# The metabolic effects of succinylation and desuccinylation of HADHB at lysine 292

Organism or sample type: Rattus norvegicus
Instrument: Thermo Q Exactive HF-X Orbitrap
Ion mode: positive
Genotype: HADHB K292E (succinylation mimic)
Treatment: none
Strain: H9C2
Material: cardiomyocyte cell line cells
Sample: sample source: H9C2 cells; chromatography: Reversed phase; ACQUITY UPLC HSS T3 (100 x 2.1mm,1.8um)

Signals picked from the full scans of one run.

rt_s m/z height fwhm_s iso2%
326 459.2649 2.6e6 8 -
326 304.2850 2.1e6 5 -
326 268.1538 2.0e6 4 -
326 230.1752 1.2e6 10 -
326 217.1200 9.2e5 4 -
326 207.1017 8.8e5 4 -
326 318.3019 7.4e5 4 -
326 124.0839 7.1e5 4 -
327 83.0664 1.2e6 12 -
327 760.2751 9.6e5 5 -
327 138.0549 7.9e5 5 -
327 762.5983 7.6e5 8 -
327 313.2361 7.5e5 9 -
327 136.0757 7.3e5 6 -
327 203.1431 7.1e5 5 -
328 230.1357 6.6e6 8 -
328 300.2904 3.8e6 8 -
328 282.1523 1.6e6 10 -
328 281.1391 1.6e6 4 -
328 113.0964 1.5e6 8 -
328 511.2968 1.5e6 4 -
328 80.9483 7.6e5 7 -
329 359.2876 7.4e6 3 -
329 395.3083 2.2e6 3 -
329 358.2808 2.1e6 4 -
329 243.1590 1.8e6 7 -
329 372.1659 1.3e6 3 -
329 430.3461 1.1e6 3 -
329 445.1857 9.6e5 3 -
329 328.1757 8.3e5 13 -
329 168.1385 9.8e6 4 -
329 761.5945 2.8e6 8 -
329 592.2195 2.2e6 4 -
329 186.1368 1.8e6 5 -
329 224.0922 1.7e6 5 -
329 227.0912 7.9e5 4 -
329 717.5916 6.7e5 4 -
330 205.1590 8.9e5 4 -
330 351.2157 6.6e5 4 -
331 170.1541 9.0e5 3 -
331 97.0402 7.0e5 8 -
332 240.1965 4.6e6 3 -
332 473.2433 2.4e6 6 -
332 149.1324 2.2e6 13 -
332 354.2401 1.7e6 4 -
332 210.1851 1.3e6 3 -
332 83.0667 1.2e6 10 -
332 338.3419 1.1e6 13 -
332 265.1790 1.1e6 9 -
332 611.1828 9.5e5 16 -
332 98.0605 8.7e5 10 -
332 295.1897 6.8e5 4 -
332 292.2067 8.2e6 11 -
332 258.2062 4.2e6 3 -
332 181.0151 3.2e6 55 -
332 225.1855 2.1e6 11 -
332 169.1223 2.1e6 7 -
332 750.5454 1.8e6 13 -
332 431.2053 1.5e6 11 -
332 496.3397 9.0e5 7 -
332 227.1639 8.5e5 13 -
333 156.9908 8.5e6 93 -
333 111.5227 6.9e6 66 -
333 338.1426 6.5e6 4 -
333 263.1278 4.9e6 4 -
333 245.1165 4.8e6 4 -
333 167.1433 2.5e6 9 -
333 217.1223 2.4e6 6 -
333 247.1328 1.4e6 14 -
333 207.1377 1.4e6 19 -
333 85.0652 8.0e5 4 -
333 115.0949 7.8e5 10 -
333 120.1024 7.4e5 9 -
334 114.0169 2.6e6 10 -
334 185.1538 1.7e6 9 -
334 121.0235 1.4e6 24 -
334 215.9828 1.4e6 84 -
334 269.1756 1.3e6 13 -
334 341.3058 1.1e6 9 -
334 275.4620 1.1e6 3 -
334 153.0771 9.6e5 13 -
334 151.0965 9.3e5 17 -
335 296.2571 3.2e6 8 -
335 225.1486 2.3e6 8 -
335 223.0963 2.3e6 9 -
335 329.2318 1.9e6 5 -
335 112.8959 1.5e6 27 -
335 483.3274 1.1e6 5 -
335 419.3162 8.6e5 13 -
335 166.1230 7.8e6 4 -
335 787.4471 2.6e6 4 -
335 167.1066 2.3e6 7 -
335 198.0172 2.0e6 62 -
335 196.0172 1.6e6 34 -
335 123.0407 1.6e6 41 -
335 310.1140 1.3e6 17 -
335 104.0306 1.1e6 10 -
335 179.1070 9.8e5 13 -
335 102.0303 8.8e5 14 -
335 217.9793 8.5e5 22 -
